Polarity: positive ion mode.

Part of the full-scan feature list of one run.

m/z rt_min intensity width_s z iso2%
314.265 14.82 1.1e1 3 - -
610.617 14.83 1.7e1 6 - -
484.487 14.83 1.5e1 6 - -
623.614 14.83 7.1e0 5 - -
144.983 14.84 2.7e1 8 - -
592.572 14.84 2.2e1 7 - -
927.258 14.84 9.1e0 4 - -
245.883 14.85 4.0e1 5 - -
622.633 14.85 2.2e1 9 - -
182.189 14.85 1.1e1 4 - -
542.184 14.85 9.1e0 5 - -
258.908 14.85 8.7e0 4 - -
311.258 14.86 2.7e1 3 - -
604.570 14.86 1.8e1 5 - -
313.909 14.86 1.4e1 4 - -
591.555 14.86 1.2e1 9 - -
558.497 14.86 1.0e1 4 - -
338.343 14.87 1.9e1 3 - -
101.504 14.87 1.4e1 2 - -
647.624 14.87 1.2e1 6 - -
533.495 14.87 1.0e1 4 - -
554.555 14.87 1.9e1 8 - -
581.577 14.87 9.1e0 4 - -
145.957 14.88 3.7e1 7 - -
286.907 14.88 2.0e1 5 - -
508.493 14.89 2.6e1 5 - -
241.884 14.89 2.1e1 9 - -
588.534 14.89 1.8e1 6 - -
113.964 14.89 1.6e1 6 - -
539.187 14.90 3.3e1 6 - -
646.614 14.90 1.5e1 6 - -
244.891 14.90 1.5e1 3 - -
895.394 14.90 9.1e0 4 - -
182.962 14.91 4.9e1 4 - -
282.276 14.91 4.9e1 5 - -
165.989 14.91 2.2e1 8 - -
480.456 14.91 1.6e1 5 - -
484.479 14.91 1.5e1 3 - -
112.086 14.91 1.3e1 5 - -
101.072 14.93 3.2e1 8 - -
620.599 14.93 2.8e1 4 - -
508.476 14.93 2.6e1 3 - -
662.651 14.93 1.9e1 4 - -
602.546 14.93 1.9e1 6 - -
113.016 14.93 5.0e1 12 - -
223.991 14.93 3.0e1 9 - -
518.466 14.93 2.3e1 4 - -
137.973 14.93 1.8e1 5 - -
146.983 14.93 1.7e1 4 - -
583.600 14.93 1.0e1 4 - -
486.511 14.93 7.4e0 5 - -
496.480 14.94 1.9e1 8 - -
576.534 14.94 1.8e1 9 - -
424.364 14.94 1.3e1 6 - -
525.513 14.94 1.1e1 3 - -
543.212 14.95 2.1e1 5 - -
313.911 14.95 1.9e1 6 - -
618.595 14.95 1.8e1 3 - -
650.656 14.95 1.6e1 4 - -
590.567 14.95 1.2e1 3 - -
542.560 14.95 1.2e1 8 - -
541.195 14.96 4.3e1 6 - -
576.544 14.96 2.2e1 6 - -
449.268 14.96 1.9e1 5 - -
512.491 14.96 1.6e1 3 - -
103.965 14.96 6.1e0 5 - -
548.504 14.97 2.0e1 5 - -
509.470 14.97 1.4e1 3 - -
504.443 14.97 1.2e1 5 - -
314.273 14.98 2.6e1 9 - -
510.504 14.98 2.4e1 11 - -
532.476 14.98 1.9e1 10 - -
660.615 14.98 1.7e1 5 - -
927.223 14.98 1.0e1 5 - -
484.446 14.98 9.1e0 4 - -
531.370 14.98 7.1e0 4 - -
182.967 14.98 4.6e1 5 - -
550.520 14.98 2.3e1 3 - -
605.590 14.98 1.2e1 3 - -
666.694 14.98 1.0e1 6 - -
241.889 14.99 2.5e1 11 - -
494.468 14.99 2.2e1 6 - -
526.532 14.99 1.7e1 4 - -
612.530 14.99 9.2e0 4 - -
287.911 14.99 8.1e0 8 - -
485.278 15.00 2.8e1 4 - -
354.327 15.00 2.0e1 3 - -
639.674 15.00 1.0e1 7 - -
682.144 15.00 9.1e0 5 - -
620.606 15.01 2.0e1 5 - -
480.438 15.01 1.9e1 7 - -
895.426 15.01 1.2e1 6 - -
467.275 15.02 3.2e1 8 - -
650.631 15.02 2.2e1 10 - -
338.335 15.02 2.2e1 6 - -
112.092 15.02 1.7e1 6 - -
468.286 15.02 1.6e1 4 - -
570.477 15.02 1.4e1 4 - -
560.509 15.03 2.5e1 5 - -
617.578 15.03 1.4e1 7 - -
